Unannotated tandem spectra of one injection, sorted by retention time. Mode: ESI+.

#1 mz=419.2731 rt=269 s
MZ	109.1023	227.1277	233.1135	245.1396	361.2420	399.2411	400.2410	417.2318	417.2636	419.2753
Intensity	107	175	110	105	134	297	113	168	350	999

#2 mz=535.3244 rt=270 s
MZ	191.1084	277.1811	335.2007	393.2255	419.2430	477.2863	532.2878	533.3062	533.3757	535.3242
Intensity	86	132	95	88	221	145	137	896	246	999

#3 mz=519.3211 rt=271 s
MZ	89.0612	171.1042	208.1428	401.2702	501.3007	503.3413	516.2985	517.2722	517.3124	519.3248
Intensity	110	99	91	97	108	83	133	465	579	999

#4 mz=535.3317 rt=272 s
MZ	89.0613	184.0749	207.0968	335.1847	393.2245	417.2238	477.2799	533.2601	533.3037	533.3444
Intensity	272	188	185	195	188	185	208	327	999	483

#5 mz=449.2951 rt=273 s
MZ	133.0654	147.1196	205.0814	277.1454	335.1734	429.1839	446.2832	447.2344	447.2745	449.2946
Intensity	197	106	106	123	111	113	148	516	611	999

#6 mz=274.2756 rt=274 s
MZ	106.0818	189.0755	209.0544	212.9453	230.2478	234.1424	237.1106	242.1138	243.2005	274.2722
Intensity	76	59	64	52	56	61	52	66	71	999

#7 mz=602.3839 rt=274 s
MZ	89.0601	115.0755	125.0947	133.0784	195.1014	216.1109	599.2643	599.3376	600.3246	602.3773
Intensity	742	999	733	614	541	513	687	697	742	724

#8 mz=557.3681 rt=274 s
MZ	87.0440	89.0601	133.0857	135.0806	159.1178	227.1226	245.1220	373.1945	522.3469	554.3347
Intensity	644	900	454	586	545	999	388	471	430	578

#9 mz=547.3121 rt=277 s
MZ	133.0826	177.1114	227.1267	355.2111	359.2095	493.3112	511.2870	529.2962	545.3326	547.3199
Intensity	336	487	477	298	410	312	308	508	999	687

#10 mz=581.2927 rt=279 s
MZ	89.0619	115.0759	133.0849	155.1136	335.2145	363.2055	521.3004	578.3362	579.3506	581.2911
Intensity	122	160	435	116	154	165	148	254	999	548

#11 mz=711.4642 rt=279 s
MZ	133.0852	184.0726	205.0844	213.1400	289.1530	373.1991	619.3661	708.3955	708.9415	709.4399
Intensity	517	999	528	572	449	483	483	584	730	763

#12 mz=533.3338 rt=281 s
MZ	184.0710	189.1120	355.2112	373.2213	387.2351	497.3172	515.3299	518.3187	531.2911	531.3567
Intensity	526	384	394	898	328	369	741	514	999	422

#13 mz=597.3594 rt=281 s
MZ	115.0754	135.1150	177.1142	195.0988	221.1461	239.1375	594.3404	594.3721	595.3456	597.3557
Intensity	119	123	119	127	112	101	121	143	220	999

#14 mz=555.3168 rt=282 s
MZ	99.0811	133.0880	227.1202	249.1111	535.3235	552.2733	552.3196	553.2627	553.3186	555.3166
Intensity	88	106	97	90	99	94	125	88	156	999

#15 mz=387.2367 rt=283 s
MZ	85.0283	127.1077	198.0770	201.1501	207.0825	235.1896	298.2407	385.2271	385.2950	387.2330
Intensity	84	101	61	84	70	73	66	88	88	999

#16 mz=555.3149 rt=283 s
MZ	87.0434	89.0605	125.0951	133.0813	151.0812	245.1376	409.2240	495.3317	553.3217	555.3177
Intensity	134	297	205	317	146	139	136	146	257	999

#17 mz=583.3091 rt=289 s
MZ	89.0596	133.0836	211.1008	228.1373	395.2015	409.2175	580.3491	581.2891	581.3439	583.3116
Intensity	41	49	68	46	65	50	65	51	91	999

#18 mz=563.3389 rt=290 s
MZ	227.1270	279.1544	373.2216	387.2415	401.2141	525.3083	543.3184	560.3359	561.3412	563.3455
Intensity	143	81	85	126	85	122	116	90	639	999

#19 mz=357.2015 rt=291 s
MZ	174.0755	189.1112	223.1423	229.1190	241.1530	321.1649	341.1503	355.1975	355.2821	357.2061
Intensity	73	60	56	53	47	68	54	49	59	999

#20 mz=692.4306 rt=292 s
MZ	89.0597	124.0823	133.0838	171.1390	177.1144	221.1336	293.2122	689.4274	690.3956	690.4706
Intensity	641	412	520	803	378	520	391	688	472	999

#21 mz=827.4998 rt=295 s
MZ	89.0574	103.0743	171.1378	261.1494	391.2488	823.5483	824.5038	825.3876	825.8571	827.4985
Intensity	77	93	60	58	66	66	71	72	90	999

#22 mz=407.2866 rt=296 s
MZ	151.1133	184.0698	193.0083	257.0724	322.1824	365.1476	405.1880	405.2244	405.2671	407.2888
Intensity	43	54	47	42	39	39	77	101	137	999

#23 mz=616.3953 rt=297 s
MZ	89.0576	133.0843	245.9353	246.9194	329.9582	393.9723	475.9954	477.9897	540.0024	613.3427
Intensity	765	999	612	713	544	532	552	882	503	423

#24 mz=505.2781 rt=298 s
MZ	221.1417	308.2555	317.1694	318.1774	319.1833	489.2893	502.2894	502.3155	503.3444	505.2749
Intensity	76	78	684	100	120	78	90	71	754	999

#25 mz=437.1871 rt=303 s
MZ	119.0999	121.0394	184.0958	239.1446	277.0030	281.1543	391.1422	431.2365	435.2724	437.1927
Intensity	103	177	101	101	101	84	101	91	571	999

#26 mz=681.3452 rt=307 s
MZ	89.0600	133.0874	184.0710	235.1499	321.2023	678.4453	679.3627	679.4000	679.4627	681.3481
Intensity	113	277	113	101	128	106	181	223	999	862

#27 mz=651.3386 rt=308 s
MZ	89.0588	115.0746	133.0849	173.1040	177.1122	217.1198	323.1878	648.4052	649.3575	651.3391
Intensity	403	152	537	136	178	131	131	148	668	999

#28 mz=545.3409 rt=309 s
MZ	221.1334	233.1134	321.1250	429.2666	459.2816	489.3271	542.3132	543.2611	543.3331	543.5090
Intensity	268	350	198	268	233	198	206	187	999	194

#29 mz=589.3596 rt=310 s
MZ	89.0577	97.0644	133.0847	177.1138	190.1175	383.2512	401.2531	553.3353	571.3416	587.3629
Intensity	625	458	591	625	453	580	669	605	773	999

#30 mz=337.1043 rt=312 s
MZ	107.0855	111.0762	127.0785	127.1104	271.2102	277.1529	317.1702	335.1770	335.2190	337.1063
Intensity	42	42	58	38	34	44	61	53	619	999
